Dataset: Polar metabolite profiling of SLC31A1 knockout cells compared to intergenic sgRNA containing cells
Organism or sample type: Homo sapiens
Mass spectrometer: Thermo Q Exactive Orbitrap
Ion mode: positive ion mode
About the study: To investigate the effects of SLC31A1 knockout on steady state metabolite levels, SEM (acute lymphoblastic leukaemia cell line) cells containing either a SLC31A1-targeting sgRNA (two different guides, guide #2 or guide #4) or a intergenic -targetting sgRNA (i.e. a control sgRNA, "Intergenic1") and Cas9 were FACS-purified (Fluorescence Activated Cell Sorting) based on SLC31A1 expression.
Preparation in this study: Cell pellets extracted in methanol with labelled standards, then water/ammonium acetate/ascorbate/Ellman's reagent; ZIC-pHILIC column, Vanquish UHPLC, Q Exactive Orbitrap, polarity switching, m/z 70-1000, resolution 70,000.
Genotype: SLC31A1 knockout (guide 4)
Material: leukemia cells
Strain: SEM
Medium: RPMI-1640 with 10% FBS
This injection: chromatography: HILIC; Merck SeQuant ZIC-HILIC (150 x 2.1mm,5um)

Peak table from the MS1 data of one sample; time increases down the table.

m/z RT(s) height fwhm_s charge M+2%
221.113 649 7.8e5 55 - -
316.066 649 5.8e5 84 - -
391.086 649 5.7e5 18 - -
365.118 649 5.2e5 18 - -
382.134 649 4.9e5 39 - -
823.427 649 4.7e5 8 3 -
335.073 649 4.5e5 9 - -
359.108 649 3.6e5 14 - -
279.082 649 3.0e5 28 - -
432.113 649 2.8e5 76 - -
161.056 650 1.6e6 24 - -
296.097 650 1.6e6 74 1 -
705.794 650 6.1e5 9 - -
468.134 650 2.7e5 76 - -
180.029 650 2.5e5 15 - -
706.224 651 1.6e6 36 - -
270.060 651 7.9e5 50 - -
410.129 651 5.8e5 61 - -
398.129 651 4.8e5 42 - -
201.051 651 4.1e5 20 - -
823.928 651 3.6e5 30 - -
73.065 651 2.9e5 236 - -
350.108 652 1.7e6 21 1 -
292.102 652 1.1e6 69 - -
263.087 652 8.1e5 15 - -
231.061 652 7.0e5 13 - -
267.090 652 6.9e5 35 - -
210.040 652 4.1e5 16 - -
285.071 652 3.2e5 81 - -
184.048 652 3.0e5 9 - -
395.128 652 2.9e5 18 - -
444.112 652 2.6e5 60 - -
386.107 652 2.3e5 46 - -
223.075 652 2.3e5 9 - -
260.197 652 2.2e5 12 - -
234.061 654 9.6e5 45 - -
420.113 654 5.9e5 72 - -
275.037 654 4.6e5 8 - -
344.097 654 4.6e5 95 - -
356.118 654 4.0e5 39 - -
706.081 655 1.9e6 24 - -
618.197 655 1.6e6 30 - -
706.367 655 1.5e6 32 - -
378.102 655 7.7e5 76 - -
261.022 655 3.5e5 8 - -
347.108 655 3.2e5 57 - -
400.087 655 2.9e5 103 - -
452.139 655 2.6e5 68 - -
302.087 656 1.4e6 27 1 -
706.510 656 8.7e5 27 - -
342.081 656 6.1e5 54 - -
238.056 656 4.8e5 9 - -
303.082 656 3.8e5 57 - -
323.108 656 2.8e5 68 - -
431.129 656 2.5e5 44 - -
366.102 657 1.0e6 72 - -
706.654 657 5.2e5 16 - -
314.088 657 5.0e5 73 - -
710.034 657 2.2e5 6 - -
442.097 657 2.2e5 20 - -
617.821 658 1.7e6 32 2 -
318.093 658 1.3e6 14 - -
222.061 658 1.1e6 37 - -
618.573 658 4.9e5 24 - -
331.065 658 3.3e5 52 - -
440.140 658 2.6e5 77 - -
570.998 659 1.4e6 12 1 13
705.938 659 1.3e6 25 - -
617.696 659 7.4e5 27 - -
567.969 659 2.9e5 10 - -
192.050 660 5.4e5 27 - -
212.106 660 4.3e5 52 - -
317.097 660 3.3e5 61 - -
417.064 660 2.7e5 31 - -
196.060 660 2.2e5 21 - -
412.108 662 1.1e6 16 - -
428.036 662 5.7e5 20 - -
363.103 662 4.2e5 21 - -
377.071 662 3.9e5 17 - -
460.108 662 3.2e5 33 - -
170.081 662 2.7e5 25 - -
188.176 663 8.6e5 53 - -
348.070 663 5.6e5 21 - -
351.102 663 4.6e5 20 - -
212.084 663 4.4e5 94 - -
241.032 663 4.4e5 18 - -
113.023 663 3.3e5 15 - -
824.095 663 2.4e5 8 - -
173.044 664 7.1e5 17 - -
220.053 664 4.8e5 15 - -
265.103 665 1.8e6 17 1 -
337.171 665 8.8e5 14 - -
139.039 665 3.4e5 27 - -
384.092 665 2.5e5 78 - -
351.032 666 6.1e5 13 - -
259.045 666 3.7e5 27 - -
277.055 667 2.0e6 13 1 -
201.039 667 1.4e6 15 - -
231.050 667 1.4e6 17 - -
247.093 667 1.3e6 33 - -
312.092 667 1.2e6 17 - -
348.092 667 8.8e5 95 - -
213.039 667 8.1e5 14 - -
137.023 667 3.3e5 30 - -
337.124 667 3.3e5 22 - -
518.134 667 2.4e5 7 - -
462.124 667 2.2e5 100 - -
295.065 669 1.4e6 10 - -
185.044 669 1.2e6 18 - -
155.034 669 9.1e5 17 - -
214.035 669 8.6e5 17 - -
175.071 669 5.6e5 10 - -
312.071 669 4.4e5 76 - -
737.993 669 4.2e5 14 - -
153.018 669 3.6e5 13 - -
220.045 669 3.1e5 24 - -
195.029 669 3.0e5 20 - -
282.060 669 2.9e5 94 - -
386.071 669 2.4e5 16 - -
319.077 669 2.4e5 10 - -
392.081 669 2.4e5 103 - -
282.082 670 1.6e6 22 1 -
618.448 670 6.5e5 30 - -
265.055 670 5.4e5 12 - -
381.112 670 4.2e5 17 - -
430.097 670 2.9e5 114 - -
433.108 670 2.8e5 24 - -
466.119 670 2.6e5 91 - -
143.034 670 2.3e5 9 - -
274.055 671 1.9e6 12 1 -
160.060 671 1.7e6 16 - -
141.018 671 1.6e6 12 - -
171.040 671 1.3e6 10 - -
405.009 671 1.2e6 13 - -
250.056 671 7.7e5 12 - -
408.113 671 7.2e5 80 - -
305.048 671 7.1e5 12 - -
203.055 671 6.4e5 43 - -
584.088 671 5.2e5 12 - -
260.037 671 4.1e5 9 - -
125.023 671 3.9e5 18 - -
422.035 671 3.6e5 10 - -
193.134 671 3.6e5 464 - -
197.045 671 3.3e5 15 - -
153.029 671 3.3e5 9 - -
339.103 671 2.9e5 12 - -
125.035 671 2.7e5 7 - -
297.071 671 2.6e5 69 - -
127.039 671 2.3e5 37 - -
152.034 671 2.2e5 70 - -
304.066 672 6.4e5 42 - -
438.124 672 4.8e5 77 - -
416.082 672 3.9e5 20 - -
171.029 672 3.7e5 14 - -
317.048 672 3.4e5 24 - -
168.029 672 2.6e5 65 - -
405.112 672 2.3e5 12 - -
428.081 672 2.2e5 88 - -
247.045 672 2.1e5 16 - -
226.056 673 2.0e6 12 - -
294.082 673 2.0e6 28 1 -
319.063 673 1.0e6 29 - -
398.071 673 8.4e5 15 - -
279.071 673 7.9e5 15 - -
360.092 673 6.9e5 91 - -
291.082 673 6.6e5 24 - -
406.097 673 5.4e5 68 - -
167.034 673 5.4e5 30 - -
442.063 673 4.8e5 15 - -
204.050 673 4.8e5 15 - -
300.092 673 4.3e5 13 - -
447.018 673 2.2e5 8 - -
357.092 674 9.2e5 15 1 -
268.066 674 3.0e5 12 - -
246.985 674 2.3e5 20 - -
276.071 675 1.1e6 70 - -
334.076 675 7.8e5 67 - -
221.077 675 5.8e5 45 - -
328.087 675 4.5e5 31 - -
301.066 675 3.7e5 17 - -
100.039 675 2.6e5 12 - -
387.103 675 2.4e5 88 - -
456.134 675 2.2e5 54 - -
306.081 677 1.3e6 45 - -
291.130 677 1.2e6 10 - -
362.108 677 6.5e5 68 - -
173.056 677 3.2e5 29 - -
710.792 677 3.1e5 38 - -
374.071 677 3.0e5 93 - -
414.102 677 2.8e5 87 - -
267.071 677 2.6e5 9 - -
621.442 678 2.1e6 29 - -
211.108 678 6.8e5 47 - -
388.087 678 5.7e5 54 - -
292.066 678 5.3e5 60 - -
289.053 679 9.4e5 12 - -
396.113 679 6.6e5 89 - -
299.037 679 5.3e5 13 - -
321.092 679 4.1e5 23 - -
436.108 679 3.5e5 83 - -
